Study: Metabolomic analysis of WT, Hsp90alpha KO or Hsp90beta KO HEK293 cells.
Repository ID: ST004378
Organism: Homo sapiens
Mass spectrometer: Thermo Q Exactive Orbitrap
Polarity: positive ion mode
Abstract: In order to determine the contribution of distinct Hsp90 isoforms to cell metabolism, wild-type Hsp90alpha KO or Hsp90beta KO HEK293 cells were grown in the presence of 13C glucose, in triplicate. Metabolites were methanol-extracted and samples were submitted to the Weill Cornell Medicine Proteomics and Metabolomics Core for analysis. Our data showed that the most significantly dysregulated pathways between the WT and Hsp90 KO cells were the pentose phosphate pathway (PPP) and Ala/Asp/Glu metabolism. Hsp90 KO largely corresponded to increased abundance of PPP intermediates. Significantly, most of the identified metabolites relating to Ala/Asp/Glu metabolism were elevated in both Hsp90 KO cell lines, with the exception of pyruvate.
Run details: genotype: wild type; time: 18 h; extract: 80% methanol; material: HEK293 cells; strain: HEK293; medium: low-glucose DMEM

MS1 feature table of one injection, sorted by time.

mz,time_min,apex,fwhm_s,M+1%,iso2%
107.967,5.29,1.6e5,250,-,-
148.042,5.38,7.5e4,6,-,-
114.061,5.38,6.1e4,17,-,-
118.086,5.40,3.3e5,103,-,-
114.063,5.42,1.1e5,9,-,-
228.122,5.44,3.5e4,14,-,-
249.107,5.47,2.3e5,13,11,-
115.063,5.47,1.8e5,17,-,-
177.074,5.47,1.7e5,20,-,-
158.030,5.47,7.1e4,18,-,-
221.025,5.47,5.6e4,17,-,-
194.007,5.47,4.1e4,17,-,-
172.119,5.49,1.5e5,20,-,-
152.022,5.49,1.2e5,19,-,-
271.092,5.49,9.1e4,19,-,-
253.060,5.49,5.5e4,18,-,-
293.074,5.49,4.9e4,18,-,-
86.071,5.49,3.7e4,18,-,-
166.072,5.51,1.9e5,25,9,-
205.064,5.51,3.4e4,17,-,-
103.131,5.53,2.3e5,8,-,-
148.042,5.53,1.0e5,14,-,-
114.071,5.55,7.2e4,10,-,-
85.028,5.55,7.0e4,6,-,-
80.049,5.59,3.7e5,48,-,-
192.102,5.59,4.4e4,35,-,-
162.058,5.59,3.2e4,23,-,-
225.029,5.61,9.0e4,120,-,-
197.128,5.61,7.3e4,21,-,-
226.047,5.61,3.5e4,11,-,-
390.348,5.61,3.0e4,57,-,-
298.114,5.64,3.9e4,15,-,-
218.105,5.64,3.8e4,11,-,-
326.207,5.64,3.3e4,44,-,-
289.090,5.64,3.1e4,11,-,-
267.108,5.66,2.7e5,20,14,-
218.118,5.66,6.8e4,24,-,-
162.112,5.66,3.4e4,19,-,-
85.028,5.68,1.8e5,8,-,-
218.165,5.68,4.9e4,9,-,-
127.665,5.68,4.6e4,11,-,-
105.042,5.70,3.1e5,63,-,-
170.096,5.70,7.7e4,214,-,-
218.113,5.70,7.6e4,10,-,-
199.039,5.70,5.5e4,85,-,-
302.974,5.70,4.4e4,37,-,-
218.222,5.70,3.6e4,13,-,-
152.057,5.70,3.3e4,16,-,-
435.270,5.72,9.7e4,11,-,-
263.031,5.72,3.8e4,23,-,-
197.960,5.72,3.0e4,21,-,-
127.671,5.74,5.0e4,6,-,-
238.987,5.74,4.4e4,90,-,-
180.978,5.74,4.0e4,41,-,-
244.932,5.74,3.8e4,45,-,-
223.008,5.74,3.0e4,38,-,-
85.028,5.76,2.2e5,10,-,-
179.994,5.76,6.5e4,87,-,-
304.007,5.76,5.7e4,27,-,-
127.663,5.76,4.2e4,6,-,-
316.080,5.76,3.1e4,36,-,-
190.049,5.76,3.1e4,18,-,-
219.136,5.78,3.1e5,18,-,-
159.065,5.78,2.2e5,18,14,-
206.027,5.78,1.0e5,65,-,-
216.171,5.78,4.8e4,19,-,-
288.030,5.78,3.1e4,9,-,-
279.158,5.78,3.1e4,18,-,-
88.076,5.80,3.3e5,21,-,-
256.094,5.80,4.1e4,8,-,-
127.220,5.80,3.1e4,6,-,-
215.139,5.82,1.3e5,18,-,-
241.154,5.82,8.6e4,27,-,-
208.075,5.82,6.4e4,77,-,-
168.946,5.82,5.5e4,45,-,-
181.047,5.82,5.4e4,21,-,-
286.942,5.82,3.5e4,37,-,-
207.078,5.84,5.0e4,51,-,-
285.082,5.84,4.0e4,13,-,-
118.086,5.86,3.7e5,21,-,-
189.123,5.86,1.0e5,20,-,-
216.072,5.86,6.6e4,14,-,-
220.971,5.86,5.8e4,46,-,-
146.117,5.89,1.1e5,20,-,-
191.022,5.89,5.7e4,15,-,-
197.027,5.89,4.1e4,14,-,-
204.994,5.89,3.1e4,34,-,-
232.049,5.91,1.5e5,14,-,-
175.045,5.91,8.4e4,15,-,-
126.066,5.91,7.3e4,20,-,-
166.054,5.91,4.0e4,38,-,-
235.058,5.91,3.9e4,14,-,-
427.063,5.91,3.7e4,9,-,-
127.050,5.91,3.2e4,37,-,-
189.073,5.93,1.4e5,13,-,-
139.050,5.93,8.6e4,28,-,-
386.086,5.93,6.6e4,13,-,-
291.056,5.93,5.8e4,15,-,-
146.019,5.93,5.0e4,135,-,-
327.032,5.93,4.8e4,11,-,-
